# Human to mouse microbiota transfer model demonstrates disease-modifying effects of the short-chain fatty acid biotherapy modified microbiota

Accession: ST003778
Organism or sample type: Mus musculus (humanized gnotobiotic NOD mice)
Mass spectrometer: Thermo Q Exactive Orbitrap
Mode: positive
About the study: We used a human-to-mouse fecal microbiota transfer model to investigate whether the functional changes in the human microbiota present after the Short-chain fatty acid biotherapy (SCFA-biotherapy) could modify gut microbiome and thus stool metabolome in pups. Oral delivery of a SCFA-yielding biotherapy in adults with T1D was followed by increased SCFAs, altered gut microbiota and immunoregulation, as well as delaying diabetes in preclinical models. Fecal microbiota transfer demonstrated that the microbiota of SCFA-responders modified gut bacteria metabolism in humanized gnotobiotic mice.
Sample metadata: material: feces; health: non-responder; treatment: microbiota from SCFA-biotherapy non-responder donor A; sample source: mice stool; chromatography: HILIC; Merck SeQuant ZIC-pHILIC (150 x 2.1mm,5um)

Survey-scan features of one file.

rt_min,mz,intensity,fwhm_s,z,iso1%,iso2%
14.60,230.1138,5.2e6,14,-,-,-
14.60,178.1081,2.6e6,15,-,-,-
14.60,398.1922,2.0e6,15,-,-,-
14.60,385.1242,1.4e6,23,-,-,-
14.60,318.1779,1.2e6,14,-,-,-
14.62,421.1452,1.6e6,20,-,-,-
14.62,166.0867,1.5e6,16,-,-,-
14.62,226.0826,1.3e6,31,-,-,-
14.62,337.1423,1.0e6,15,-,-,-
14.63,343.1988,3.0e6,14,-,-,-
14.63,318.1167,1.2e6,13,-,-,-
14.63,304.1391,1.1e6,22,-,-,-
14.63,293.1712,1.1e6,22,-,-,-
14.65,292.1393,5.4e6,17,-,-,-
14.65,427.1830,4.1e6,25,-,-,-
14.65,355.1494,1.4e6,25,-,-,-
14.66,230.1335,4.7e6,24,-,-,-
14.66,208.0723,3.8e6,40,-,-,-
14.66,319.1982,2.7e6,19,-,-,-
14.66,344.1984,2.5e6,45,-,-,-
14.66,303.1382,2.2e6,22,-,-,-
14.66,216.0983,2.1e6,35,-,-,-
14.66,196.0822,1.1e6,33,-,-,-
14.68,203.1032,3.0e6,20,1,19,23
14.68,364.1875,2.1e6,25,-,-,-
14.68,194.1030,1.6e6,20,-,-,-
14.68,385.1729,1.0e6,14,-,-,-
14.71,94.0621,2.9e6,5,-,-,-
14.71,317.1466,2.8e6,18,1,22,-
14.71,257.1134,1.2e6,16,-,-,-
14.71,211.1082,1.1e6,29,-,-,-
14.73,373.1597,3.1e6,15,1,25,-
14.73,434.1659,1.6e6,60,-,-,-
14.74,298.1766,3.3e6,53,-,-,-
14.74,425.2400,1.4e6,45,-,-,-
14.74,346.1766,1.1e6,18,-,-,-
14.76,280.1659,1.1e6,18,-,-,-
14.77,315.1544,3.5e6,44,-,-,-
14.79,94.0622,3.8e6,12,-,-,-
14.79,411.1698,1.3e6,28,-,-,-
14.79,323.1607,1.1e6,20,-,-,-
14.80,145.0975,4.3e6,16,-,-,-
14.80,218.1140,1.9e6,31,-,-,-
14.80,228.1084,1.4e6,15,-,-,-
14.80,314.1363,1.3e6,21,-,-,-
14.82,331.1265,3.3e6,16,1,30,-
14.82,246.1453,1.5e6,40,-,-,-
14.82,529.2628,1.4e6,17,-,-,-
14.82,148.0726,1.1e6,8,-,-,-
14.82,354.1661,1.1e6,13,-,-,-
14.83,294.1484,4.9e6,16,1,14,-
14.83,331.1982,2.6e6,17,-,-,-
14.83,282.1567,2.5e6,15,-,-,-
14.83,258.1453,1.1e6,17,-,-,-
14.83,233.0637,1.1e6,20,-,-,-
14.85,337.1608,4.2e6,20,-,-,-
14.85,292.0856,2.0e6,18,-,-,-
14.86,206.1028,5.1e6,15,-,-,-
14.86,256.0819,3.3e6,72,-,-,-
14.86,280.1398,2.2e6,33,-,-,-
14.86,319.1496,1.8e6,18,-,-,-
14.86,358.2092,1.8e6,19,-,-,-
14.86,170.0436,1.4e6,20,-,-,-
14.86,303.0686,1.2e6,7,-,-,-
14.86,285.1219,1.2e6,26,-,-,-
14.88,259.1403,4.3e6,17,-,-,-
14.88,154.0746,4.2e6,15,-,-,-
14.88,232.1296,2.3e6,26,-,-,-
14.88,586.2843,1.3e6,15,-,-,-
14.88,414.1393,1.3e6,20,-,-,-
14.89,274.1398,5.0e6,29,-,-,-
14.89,367.2229,5.0e6,14,1,23,-
14.89,324.1559,2.8e6,15,1,31,-
14.89,302.1707,2.4e6,16,-,-,-
14.89,310.1138,2.3e6,42,-,-,-
14.89,316.1876,2.3e6,20,-,-,-
14.89,204.1236,1.8e6,23,-,-,-
14.89,361.1729,1.7e6,21,-,-,-
14.89,380.1556,1.6e6,26,-,-,-
14.89,132.1021,1.5e6,13,-,-,-
14.89,186.0879,1.2e6,19,-,-,-
14.89,307.1221,1.2e6,22,-,-,-
14.89,326.1717,1.1e6,21,-,-,-
14.91,308.0645,3.1e6,13,-,-,-
14.91,148.0483,1.4e6,10,-,-,-
14.91,419.2036,1.3e6,17,-,-,-
14.91,360.1672,1.2e6,15,-,-,-
14.91,148.0380,1.0e6,10,-,-,-
14.92,349.1327,4.5e6,16,1,20,-
14.92,349.2123,1.8e6,16,-,-,-
14.94,403.1831,1.4e6,36,-,-,-
14.95,290.1357,5.3e6,42,1,18,-
14.95,289.1876,4.3e6,17,1,17,-
14.95,268.1038,3.2e6,24,-,-,-
14.95,302.1482,2.0e6,14,-,-,-
14.95,148.0731,1.7e6,3,-,-,-
14.95,545.2579,1.4e6,26,-,-,-
14.95,460.2411,1.1e6,17,-,-,-
14.95,112.0507,1.1e6,18,-,-,-
14.97,160.1084,3.7e6,14,-,-,-
14.97,273.1319,1.2e6,18,-,-,-
14.98,351.1762,2.8e6,22,-,-,-
14.98,383.1800,1.0e6,24,-,-,-
15.00,393.1873,3.3e6,18,1,23,-
15.00,176.0558,2.1e6,23,-,-,-
15.00,401.1922,1.5e6,19,-,-,-
15.00,114.0552,1.3e6,15,-,-,-
15.00,148.0736,1.2e6,9,-,-,-
15.01,404.1554,4.8e6,18,1,27,-
15.01,120.0657,4.6e6,16,-,-,-
15.01,169.0588,1.7e6,14,-,-,-
15.01,259.0930,1.5e6,29,-,-,-
15.01,330.1391,1.1e6,39,-,-,-
15.01,201.0876,1.1e6,16,-,-,-
15.03,434.2130,3.1e6,19,1,25,-
15.03,373.1737,2.2e6,22,-,-,-
15.03,242.0664,1.9e6,25,-,-,-
15.03,432.2465,1.8e6,33,-,-,-
15.03,264.0483,1.8e6,16,-,-,-
15.03,271.1045,1.6e6,25,-,-,-
15.03,332.1823,1.4e6,15,-,-,-
15.03,406.2194,1.1e6,62,-,-,-
15.03,421.1929,1.1e6,17,-,-,-
15.04,445.1934,4.9e6,37,1,30,-
15.04,282.1075,4.5e6,23,1,17,-
15.04,453.2094,2.8e6,56,-,-,-
15.04,190.1192,2.5e6,14,-,-,-
15.04,369.2139,1.9e6,14,-,-,-
15.04,391.1830,1.7e6,65,-,-,-
15.04,432.2099,1.5e6,12,-,-,-
15.04,172.1084,1.4e6,16,-,-,-
15.04,228.0512,1.4e6,18,-,-,-
15.06,458.2657,3.8e6,51,1,32,-
15.06,136.0640,3.7e6,14,-,-,-
15.06,131.0535,3.4e6,18,-,-,-
15.06,231.1093,2.9e6,19,-,-,-
15.06,346.2092,2.1e6,16,-,-,-
15.06,375.1886,1.9e6,15,-,-,-
15.06,142.0502,1.8e6,15,-,-,-
15.06,333.1895,1.1e6,15,-,-,-
15.08,292.1393,3.7e6,18,-,-,-
15.08,244.1663,3.4e6,27,-,-,-
15.08,288.1209,2.5e6,21,-,-,-
15.08,283.1289,1.8e6,16,-,-,-
15.08,448.2069,1.4e6,16,-,-,-
15.08,293.1348,1.3e6,33,-,-,-
15.08,466.2300,1.3e6,22,-,-,-
15.08,343.2093,1.2e6,22,-,-,-
15.08,340.1875,1.1e6,44,-,-,-
15.09,303.1783,2.8e6,16,-,-,-
15.09,318.1306,2.6e6,70,1,21,-
15.09,316.1631,2.5e6,21,-,-,-
15.09,136.5899,1.8e6,16,-,-,-
15.09,319.1629,1.6e6,18,-,-,-
15.09,235.0927,1.5e6,19,-,-,-
15.09,204.0566,1.3e6,18,-,-,-
15.09,288.1560,1.1e6,16,-,-,-
15.09,428.1775,1.1e6,12,-,-,-
15.11,264.1083,4.0e6,16,1,12,-
15.11,286.1287,2.1e6,22,-,-,-
15.11,296.1345,1.7e6,22,-,-,-
15.11,257.1227,1.4e6,16,-,-,-
15.11,316.1026,1.0e6,15,-,-,-
15.12,359.1811,1.9e6,16,-,-,-
15.14,262.1404,4.6e6,16,-,-,-
15.14,272.1724,3.1e6,23,1,27,-
15.14,260.1245,2.5e6,19,-,-,-
15.14,533.2932,1.1e6,19,-,-,-
15.15,285.1444,2.4e6,16,-,-,-
15.15,250.0825,1.6e6,15,-,-,-
15.17,315.2031,1.5e6,16,-,-,-
15.17,217.6177,1.2e6,14,-,-,-
15.17,108.0445,1.1e6,24,-,-,-
15.17,313.0863,1.0e6,10,-,-,-
15.18,342.1264,2.9e6,14,-,-,-
15.18,249.1084,1.7e6,22,-,-,-
15.18,255.1622,1.6e6,16,-,-,-
15.18,359.1578,1.3e6,19,-,-,-
15.20,387.1764,1.5e6,21,-,-,-
15.20,400.2081,1.3e6,12,-,-,-
15.21,416.2149,4.8e6,58,-,-,-
15.21,418.2020,3.8e6,42,-,-,-
15.21,376.1834,3.6e6,16,1,24,30
15.21,371.2291,2.8e6,14,-,-,-
15.21,275.1358,2.4e6,24,-,-,-
15.21,358.1015,1.8e6,15,-,-,-
15.21,335.0642,1.1e6,12,-,-,-
15.21,338.1711,1.0e6,9,-,-,-
15.23,311.1607,3.4e6,20,-,-,-
15.23,245.2061,2.9e6,18,-,-,-
15.23,291.1551,2.8e6,33,-,-,-
15.23,313.1393,1.8e6,16,-,-,-
15.23,87.0440,1.4e6,5,-,-,-
15.23,116.0344,1.2e6,16,-,-,-
15.26,134.0814,4.0e6,16,-,-,-
15.26,347.1929,3.0e6,13,-,-,-
15.26,118.1005,2.8e6,16,-,-,-
15.26,139.0556,1.8e6,12,-,-,-
15.26,192.0872,1.7e6,21,-,-,-
15.26,254.1502,1.5e6,8,-,-,-
